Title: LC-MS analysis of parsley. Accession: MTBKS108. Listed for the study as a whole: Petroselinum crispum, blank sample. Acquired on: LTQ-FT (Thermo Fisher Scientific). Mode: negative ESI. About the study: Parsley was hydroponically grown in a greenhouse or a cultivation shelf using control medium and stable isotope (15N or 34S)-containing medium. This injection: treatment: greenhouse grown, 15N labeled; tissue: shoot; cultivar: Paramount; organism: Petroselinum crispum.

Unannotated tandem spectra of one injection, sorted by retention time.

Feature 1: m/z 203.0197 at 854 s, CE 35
96.9685	100
141.0126	76
69.0163	44
115.0099	40
185.0082	17
86.9856	14
128.9784	13
72.8793	11
159.0105	9
116.9616	6
78.9090	4
112.9648	4
98.9270	4
70.9470	3
84.9723	2
122.8611	2
111.0077	2

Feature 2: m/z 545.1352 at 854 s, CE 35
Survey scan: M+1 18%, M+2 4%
203.0639	100
333.2066	55
431.0930	47
351.0630	37
413.1120	36
272.9874	18
411.0271	10
369.1804	8
526.9902	4
447.0854	4
309.2423	3
177.1299	3
483.0724	3
500.2280	3
525.9744	3
405.2176	2
211.0483	2

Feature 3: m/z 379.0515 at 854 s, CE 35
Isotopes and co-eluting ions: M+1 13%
319.1552	100
361.1536	76
335.2223	75
341.2679	68
133.0189	63
193.0061	48
290.9535	33
317.1493	25
343.4024	24
206.8123	17
203.0325	13
259.2164	12
300.9740	11
245.0159	10
205.2508	9
249.1012	8
304.9727	8
277.1798	7
294.0098	6
243.1561	6
297.2094	6
247.2166	5
229.2243	5
241.2206	4

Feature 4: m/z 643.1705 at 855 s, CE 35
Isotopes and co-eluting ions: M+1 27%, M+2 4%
585.1481	100
513.1971	41
567.2392	32
453.1330	16
603.2689	8
627.1702	6
441.0269	5
471.1706	4
435.1794	3
626.2628	3
468.9433	3
473.2548	3
381.0674	3
481.2120	2
613.1625	2
553.0546	2
540.0057	2

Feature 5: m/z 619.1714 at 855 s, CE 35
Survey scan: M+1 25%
588.1937	100
430.2802	75
544.3198	58
472.2225	43
429.1494	40
602.1017	34
471.2357	13
526.2557	11
587.3290	11
543.0504	10
576.1013	9
570.3783	8
412.2165	6
454.1296	6
411.4355	6
394.2321	5
525.2269	5
318.1064	5
310.2296	4
321.8169	4
453.1922	3
317.1539	3
508.1349	3
361.3013	2
458.1193	2
393.2770	2
309.1644	2

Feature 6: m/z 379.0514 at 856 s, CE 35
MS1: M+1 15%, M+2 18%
318.9836	100
335.0642	99
361.1541	85
341.0847	54
132.9544	43
305.1050	32
202.9647	24
233.0025	20
343.2279	17
231.1206	13
303.1409	13
273.1841	12
263.0925	11
155.0222	11
147.0690	9
286.9489	9
193.1772	9
217.0612	9
308.9695	7
347.0012	7
300.7985	6
269.3143	6
351.2108	5
345.2820	4
257.1031	4
288.9108	4
283.2823	4
247.1090	4

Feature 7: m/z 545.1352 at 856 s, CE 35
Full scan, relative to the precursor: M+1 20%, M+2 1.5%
203.0876	100
204.0882	35
334.2183	17
429.3221	14
352.1965	12
350.3525	10
432.1979	8
431.1421	7
501.8329	7
413.1012	7
382.0544	7
458.3538	6
528.3755	6
410.1418	6
351.3219	5
486.3143	5
175.1266	5
414.3417	4
339.8179	3
415.3235	3
515.3265	3
502.5362	3
297.3099	2

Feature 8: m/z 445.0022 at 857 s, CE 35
202.9996	100
426.7229	2
309.2733	2

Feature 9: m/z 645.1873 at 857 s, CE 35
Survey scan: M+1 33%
585.2007	100
513.1562	36
567.1999	31
453.0926	14
603.1995	9
435.1393	6
441.0942	5
381.1343	5
473.1976	5
627.0861	4
553.2413	3
403.1545	2

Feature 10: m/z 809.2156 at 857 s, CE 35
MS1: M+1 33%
605.0899	100
466.8925	74
718.0639	62
791.1517	53
633.3097	45
675.3442	41
311.2158	29
673.1529	26
587.3586	23
341.2404	20
482.8068	18
677.7953	17
491.4958	15
513.2241	13
616.8842	12
651.3796	12

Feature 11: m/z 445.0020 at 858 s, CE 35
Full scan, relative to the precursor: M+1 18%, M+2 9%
203.0770	100
241.0166	2

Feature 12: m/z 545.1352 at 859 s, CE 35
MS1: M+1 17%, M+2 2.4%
203.0137	100
351.0778	45
333.1909	32
430.9804	26
204.0166	26
413.1409	24
414.1015	16
527.2655	12
432.0817	10
334.1839	10
395.1990	8
447.2297	7
445.1465	7
242.1887	6
272.7761	5
356.3868	5
352.0546	5
441.9470	4
399.7720	4
485.2687	4
479.4263	4
405.0482	3
339.2776	3
456.1594	3
337.1069	3
368.0003	3

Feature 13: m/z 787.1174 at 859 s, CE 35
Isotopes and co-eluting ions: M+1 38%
445.2166	100
520.8965	72
583.2579	45
261.2936	29
444.1680	25
619.4820	25
631.3125	16
689.2134	16
341.1464	14
454.9565	12
343.2230	11
511.0323	11
346.8852	11
545.1757	8
432.9579	8
427.1411	8
382.8572	8
240.8806	8
531.0491	8
499.0502	7
639.6296	6

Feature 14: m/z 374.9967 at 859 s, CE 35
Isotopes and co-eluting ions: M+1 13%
203.0667	100
133.0686	16
241.0390	9
357.0640	3

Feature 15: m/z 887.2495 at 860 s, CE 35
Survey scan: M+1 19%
645.3162	100
683.2006	11
682.0961	6
855.3405	6
713.1780	3
796.8214	3
355.2083	3
579.1249	3
782.6733	2
826.9816	2

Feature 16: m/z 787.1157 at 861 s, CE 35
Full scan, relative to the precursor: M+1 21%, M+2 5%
445.2363	100
545.0457	34
427.1566	32
520.5944	31
583.2453	29
769.2877	26
697.3577	19
601.1054	16
421.3318	14
577.3048	13
521.2568	12
667.1256	11
315.0366	10
689.0766	10
460.9153	10
611.0814	9
612.8240	8
483.4228	7
465.3869	6

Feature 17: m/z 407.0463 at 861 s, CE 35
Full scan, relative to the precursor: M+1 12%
203.0312	100
389.2417	41
309.1516	27
317.0106	12
291.2020	10
327.1916	9
234.9499	7
305.0933	7
259.1633	7
215.0369	7
360.8924	6
363.1326	6
273.1830	6
358.7271	5
329.1569	5
277.2906	4
271.1425	3
127.1105	3
187.0889	3
345.1333	3
319.1444	3
371.2321	3
240.8253	2
174.8655	2
352.1572	2
347.1956	2

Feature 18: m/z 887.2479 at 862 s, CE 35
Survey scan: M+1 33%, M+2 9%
645.2203	100
683.1561	8
544.7344	3
585.0799	2

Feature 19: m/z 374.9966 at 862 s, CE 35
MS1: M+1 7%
202.9803	100
133.0114	17
241.0264	7

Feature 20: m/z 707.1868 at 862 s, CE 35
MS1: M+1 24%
203.0811	100
502.9549	50
501.0123	12
591.2990	11
686.7334	10
515.5399	9
517.0465	9
465.2796	8
608.2393	8
559.2120	6
571.1978	6
543.3396	6
545.4094	6
365.0903	5
531.0324	4
410.8162	4
631.4953	3
617.2615	3
460.7303	2

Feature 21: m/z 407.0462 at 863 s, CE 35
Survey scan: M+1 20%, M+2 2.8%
203.0559	100
389.1523	35
309.1744	24
245.1205	11
370.9443	9
277.2258	7
229.2582	7
330.3035	6
272.8767	6
355.0722	6
327.3284	5
334.9762	4
129.1338	4
224.9467	3
346.8183	3
315.9464	3
274.9641	3
215.1428	2
326.7031	2

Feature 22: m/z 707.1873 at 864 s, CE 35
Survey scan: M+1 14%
203.0670	100
605.3453	28
503.2248	15
501.9833	13
609.2758	10
498.9158	8
544.8705	7
305.1207	6
688.9426	6
501.2127	5
598.7963	5
660.5317	4
424.9821	4
642.5488	3
662.6284	3
418.8092	3
281.2892	3
509.4577	3
590.0677	3
530.6050	3
616.6093	2

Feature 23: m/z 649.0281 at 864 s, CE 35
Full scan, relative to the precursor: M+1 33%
606.0195	100
444.9907	80
587.9959	60
616.2139	59
416.1996	48
588.9299	37
607.1153	28
617.2649	28
415.1741	24
398.2821	21
514.7509	18
426.6811	17
630.3423	15
509.1736	14
550.8669	10
267.3104	9
472.2021	9
556.1677	9
274.9931	8
495.1790	8
573.3504	8
631.2742	7
399.0106	7
380.6605	6
265.0979	5
306.0919	5
397.3055	5
248.0092	5

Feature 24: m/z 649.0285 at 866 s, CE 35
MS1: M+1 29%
445.0405	100
606.2730	91
588.3644	80
616.3254	70
607.3974	25
397.1108	24
416.3704	21
398.1782	19
427.1449	15
574.3430	14
587.2112	14
503.3511	13
471.9414	9
515.1021	9
604.9858	8
575.3477	8
514.5020	8
283.1488	8
599.1971	7
305.2464	7
434.8999	7
630.2133	6
589.2040	6
631.1155	6
378.4235	6
275.1745	6
598.1938	6
494.1603	6

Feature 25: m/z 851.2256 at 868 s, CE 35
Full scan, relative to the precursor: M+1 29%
647.0855	100
721.2899	67
574.8906	44
799.3863	43
629.0103	41
543.2771	40
508.9341	36
541.4614	34
817.0643	31
345.3079	26
490.8555	24
608.8029	14
833.1192	12
753.2370	12
679.2002	12
791.3842	6

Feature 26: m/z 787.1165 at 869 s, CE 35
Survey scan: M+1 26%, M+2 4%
445.1182	100
446.2611	60
664.1967	58
688.3101	35
545.9752	29
610.2087	19
382.9099	18
427.1653	16
613.1296	13
690.5889	11

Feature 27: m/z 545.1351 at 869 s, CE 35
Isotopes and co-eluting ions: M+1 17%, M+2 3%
412.9603	100
204.8702	32
203.0569	20
337.2545	6
487.0306	5
375.2360	4
224.9556	2
343.0178	2
305.2025	2

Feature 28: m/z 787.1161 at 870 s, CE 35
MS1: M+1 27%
445.9347	100
584.2955	80
460.2604	44
522.0322	31
560.5093	26
426.9990	26
642.0459	12

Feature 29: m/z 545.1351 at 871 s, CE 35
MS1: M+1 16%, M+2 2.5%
413.0273	100
205.0456	22
203.1667	20
370.9952	13
383.1402	4
305.1856	3
460.0456	2
431.3250	2
181.1120	2

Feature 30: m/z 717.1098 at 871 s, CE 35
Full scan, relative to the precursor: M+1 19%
619.2753	100
375.1530	42
512.9778	22
473.1609	5
475.2017	4
410.7875	4
655.8688	4
356.7304	4
610.8755	4
373.8383	2
699.1240	2

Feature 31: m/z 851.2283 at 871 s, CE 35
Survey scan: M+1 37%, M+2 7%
647.0333	100
541.1981	50
807.1651	36
806.0790	32
431.0984	31
669.1672	25
607.2173	25
606.1562	16
523.2666	15
631.0718	13
415.1966	13
543.2644	11

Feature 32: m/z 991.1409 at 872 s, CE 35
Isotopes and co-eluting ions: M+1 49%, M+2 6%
786.7325	100
778.4908	87
431.1120	49
486.8082	42
972.5535	25

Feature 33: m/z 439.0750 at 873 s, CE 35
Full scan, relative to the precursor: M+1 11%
305.1272	100
421.1758	47
341.0641	35
420.3609	32
241.2408	19
259.0441	17
330.7150	17
361.1951	16
276.9316	15
258.1558	13
376.9042	13
303.3485	12
203.1126	11
309.2210	10
329.3675	10
246.9961	10
376.0739	10
297.1509	10
387.3050	8
409.1365	8
322.8891	8
172.9299	7
275.9886	6
257.1732	6
251.2913	6
191.1631	6
262.9362	6
372.9980	6

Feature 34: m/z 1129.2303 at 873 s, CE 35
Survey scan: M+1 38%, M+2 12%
370.1418	100
888.5109	93
605.0634	88
884.9420	88

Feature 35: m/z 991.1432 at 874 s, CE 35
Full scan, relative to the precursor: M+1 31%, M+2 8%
787.0520	100
972.7809	63
748.4803	57
903.1482	42

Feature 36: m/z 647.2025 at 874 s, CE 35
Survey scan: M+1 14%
587.2169	100
605.2250	95
615.1624	54
415.1257	36
397.2415	23
265.0983	14
629.2578	11
283.1124	10
555.2626	10
573.1584	9
529.1407	8
511.2432	5
247.1300	5
513.0247	4
379.1844	4
471.2014	3
245.0419	3
443.1113	3
569.1837	3
514.2293	3
537.1528	3
561.1312	3
597.3475	2
291.1212	2
515.2124	2
493.1701	2
214.8519	2

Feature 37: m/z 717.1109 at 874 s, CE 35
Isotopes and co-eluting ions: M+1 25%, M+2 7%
619.3536	100
375.0914	52
473.2286	6
472.1780	5
698.8751	5
699.7659	5
583.8264	4
499.2917	3
617.0114	3
209.0808	3
629.2319	2
600.9704	2

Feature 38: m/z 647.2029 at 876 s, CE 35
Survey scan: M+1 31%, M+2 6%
587.2152	100
605.2928	98
615.1571	55
415.2234	30
397.2591	16
265.2241	15
586.3416	12
283.1570	12
573.1473	10
555.0979	8
529.2769	7
515.1812	7
379.1113	6
629.1890	5
247.0983	5
597.3368	4
511.3226	4
585.1747	3
569.4075	3
471.1565	3
513.2018	3
436.1368	2
514.1640	2

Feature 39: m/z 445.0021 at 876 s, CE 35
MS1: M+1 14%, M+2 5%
202.9753	100
204.1053	98
427.9391	3
358.1459	2

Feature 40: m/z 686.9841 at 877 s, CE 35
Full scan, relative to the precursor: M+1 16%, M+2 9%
483.0328	100
668.1267	38
669.1776	8
582.2010	7
445.1562	5
522.1859	4
321.0286	3
464.9981	3
580.9930	3
583.1290	2
540.0291	2
626.2811	2

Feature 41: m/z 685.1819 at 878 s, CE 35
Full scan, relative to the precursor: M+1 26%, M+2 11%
667.1270	100
521.1251	29
581.2004	17
625.1989	13
345.0762	8
321.0941	7
539.0953	6
303.1667	5
343.1239	5
363.0853	4
437.1652	2
643.2225	2
216.9506	2

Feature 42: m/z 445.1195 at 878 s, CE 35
202.9577	100

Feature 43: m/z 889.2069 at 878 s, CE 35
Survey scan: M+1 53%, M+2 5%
647.2761	100
829.3325	8
645.3369	6
871.1092	3
421.1458	3
685.3098	2
667.2435	2

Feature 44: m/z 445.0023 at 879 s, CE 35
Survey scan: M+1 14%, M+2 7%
204.0782	100
202.9907	91
402.0573	3

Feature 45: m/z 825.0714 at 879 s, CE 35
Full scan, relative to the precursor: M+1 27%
483.0094	100
464.9712	8
620.6489	2

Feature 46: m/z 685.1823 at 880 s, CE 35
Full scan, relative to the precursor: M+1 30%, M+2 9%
667.1575	100
521.1258	25
581.0894	22
342.9636	16
625.1329	11
539.1187	8
362.9668	6
303.0497	6
345.0783	6
321.0142	5
217.0182	2

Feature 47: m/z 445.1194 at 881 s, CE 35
202.9462	100

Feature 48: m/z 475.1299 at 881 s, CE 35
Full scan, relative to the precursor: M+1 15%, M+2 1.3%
414.0438	100
458.5082	92
386.3204	88
234.2180	79
362.2803	35
460.4763	32
283.9141	27
258.0103	25
310.8254	25
396.0370	25
237.8210	22
371.7914	19
328.2242	19

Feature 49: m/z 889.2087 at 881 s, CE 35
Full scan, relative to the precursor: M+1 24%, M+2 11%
647.2335	100
685.2084	8
645.3076	4
829.3075	4
857.1901	3
546.9746	2

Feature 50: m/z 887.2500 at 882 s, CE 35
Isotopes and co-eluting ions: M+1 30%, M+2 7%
646.2115	100
645.1019	26
870.0780	20
870.7875	10
441.3719	9
586.2167	7
756.1484	5

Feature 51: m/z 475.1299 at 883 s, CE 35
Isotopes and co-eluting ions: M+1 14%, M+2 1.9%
457.2950	100
203.0940	94
341.0693	54
385.0443	38
381.3786	35
454.9163	34
329.0599	31
433.3924	29
265.0925	20
409.0575	18
415.3944	17
456.0859	17
295.3180	17
346.9131	17
195.0541	16
337.3228	15
354.9102	15
190.9752	15
132.8420	14
359.1493	13
393.2242	12
395.1528	11
279.0221	11
332.7726	11
353.2819	11
259.2448	8
248.9750	7
